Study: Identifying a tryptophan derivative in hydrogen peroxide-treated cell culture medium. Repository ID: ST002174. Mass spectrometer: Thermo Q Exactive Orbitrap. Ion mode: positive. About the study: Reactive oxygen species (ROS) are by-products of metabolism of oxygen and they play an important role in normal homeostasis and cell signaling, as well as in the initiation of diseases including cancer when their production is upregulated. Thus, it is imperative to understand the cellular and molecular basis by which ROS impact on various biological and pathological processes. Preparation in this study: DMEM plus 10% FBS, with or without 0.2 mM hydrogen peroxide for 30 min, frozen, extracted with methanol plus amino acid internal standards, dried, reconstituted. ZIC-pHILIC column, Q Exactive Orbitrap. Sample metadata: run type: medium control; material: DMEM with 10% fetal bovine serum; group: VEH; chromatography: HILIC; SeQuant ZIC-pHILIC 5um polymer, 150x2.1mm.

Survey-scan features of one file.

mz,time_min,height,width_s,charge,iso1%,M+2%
212.0372,8.49,6.6e4,11,-,-,-
217.1177,8.49,4.7e4,23,1,23,15
81.0453,8.49,4.0e4,29,-,-,-
120.9725,8.49,2.6e4,29,-,-,-
203.1387,8.51,1.5e5,15,1,11,11
182.0478,8.51,7.7e4,15,-,-,-
122.0715,8.51,3.4e4,32,-,-,-
192.0861,8.51,3.4e4,19,-,-,-
141.0508,8.53,8.3e4,29,-,-,-
120.1021,8.53,7.9e4,12,-,-,-
229.1540,8.53,4.7e4,16,-,-,-
120.0657,8.53,4.5e4,48,-,-,-
198.1232,8.55,1.6e5,14,1,8,-
222.1344,8.55,7.1e4,22,-,-,-
125.0711,8.55,5.1e4,43,-,-,-
137.9838,8.55,4.7e4,29,-,-,-
122.0065,8.55,4.3e4,31,-,-,-
148.0966,8.60,7.2e4,26,-,-,-
174.0383,8.60,2.6e4,15,-,-,-
105.0744,8.62,5.8e4,42,-,-,-
337.1131,8.62,2.7e4,28,-,-,-
118.0637,8.64,1.2e5,8,-,-,-
118.1088,8.67,1.6e5,6,-,-,-
257.0734,8.69,1.2e5,16,-,-,-
210.1232,8.69,4.2e4,17,-,-,-
178.1067,8.69,4.0e4,16,-,-,-
288.2020,8.71,1.3e5,20,-,-,-
130.0861,8.71,7.9e4,39,-,-,-
260.1960,8.73,3.8e4,19,-,-,-
119.0832,8.76,1.6e5,5,-,-,-
212.0381,8.76,1.5e5,31,1,7,-
500.2950,8.76,2.9e4,16,-,-,-
72.0922,8.78,2.8e5,7,1,6,-
127.1229,8.78,9.2e4,20,-,-,-
356.2166,8.78,3.0e4,14,-,-,-
72.0701,8.80,3.1e5,14,-,-,-
124.0746,8.80,2.5e5,17,-,-,-
238.0854,8.80,1.2e5,21,-,-,-
77.0794,8.80,5.9e4,13,-,-,-
73.0784,8.80,5.2e4,9,-,-,-
390.1899,8.80,4.6e4,11,-,-,-
380.2260,8.80,3.6e4,13,-,-,-
320.1422,8.80,3.5e4,14,-,-,-
235.1645,8.80,3.1e4,13,-,-,-
177.0864,8.80,3.0e4,28,-,-,-
121.9580,8.80,2.9e4,63,-,-,-
117.7313,8.80,2.9e4,9,-,-,-
140.0678,8.82,1.1e5,14,-,-,-
222.1079,8.82,9.0e4,20,-,-,-
329.1729,8.82,9.0e4,16,-,-,-
314.1375,8.82,8.2e4,14,-,-,-
80.0500,8.82,6.6e4,16,-,-,-
84.0813,8.82,4.2e4,23,-,-,-
396.1942,8.82,3.9e4,11,-,-,-
257.1461,8.82,3.8e4,13,-,-,-
227.1130,8.82,3.7e4,24,-,-,-
215.2224,8.82,3.4e4,86,-,-,-
202.0767,8.82,3.2e4,9,-,-,-
100.0945,8.82,3.2e4,14,-,-,-
396.2034,8.82,2.8e4,9,-,-,-
262.0902,8.82,2.8e4,14,-,-,-
467.1873,8.82,2.8e4,16,-,-,-
279.1118,8.82,2.6e4,12,-,-,-
162.0496,8.84,3.4e5,17,-,-,-
196.0628,8.84,1.3e5,17,-,-,-
96.0812,8.84,1.2e5,16,-,-,-
240.1081,8.84,8.3e4,13,-,-,-
301.1099,8.84,6.6e4,16,-,-,-
298.1601,8.84,5.3e4,18,-,-,-
304.1741,8.84,2.7e4,18,-,-,-
119.0832,8.87,2.4e5,7,-,-,-
159.1123,8.87,8.9e4,16,-,-,-
76.0884,8.87,7.7e4,14,-,-,-
146.0811,8.87,3.2e4,17,-,-,-
320.1514,8.87,3.0e4,13,-,-,-
211.1184,8.87,2.6e4,24,-,-,-
212.1495,8.89,1.5e5,16,-,-,-
118.1561,8.89,1.2e5,10,-,-,-
188.0536,8.89,1.1e5,16,-,-,-
374.2123,8.89,7.3e4,12,-,-,-
77.1039,8.89,5.8e4,13,-,-,-
202.0418,8.89,5.5e4,21,-,-,-
336.1193,8.89,4.2e4,17,-,-,-
394.2060,8.89,4.2e4,18,-,-,-
122.0715,8.89,3.8e4,8,-,-,-
307.1239,8.89,3.6e4,14,-,-,-
373.1367,8.89,3.5e4,17,-,-,-
228.1219,8.89,3.0e4,20,-,-,-
72.0925,8.91,3.1e5,9,-,-,-
124.1247,8.91,2.5e5,14,-,-,-
152.0561,8.91,8.4e4,16,-,-,-
119.1128,8.91,5.7e4,14,-,-,-
122.1084,8.93,2.8e5,7,-,-,-
95.0244,8.93,2.3e5,22,-,-,-
284.0978,8.93,2.0e5,15,1,13,-
212.1513,8.93,1.5e5,15,-,-,-
123.0914,8.93,1.2e5,5,-,-,-
168.0633,8.93,6.2e4,17,-,-,-
237.0515,8.93,4.0e4,12,-,-,-
223.1294,8.93,3.8e4,16,-,-,-
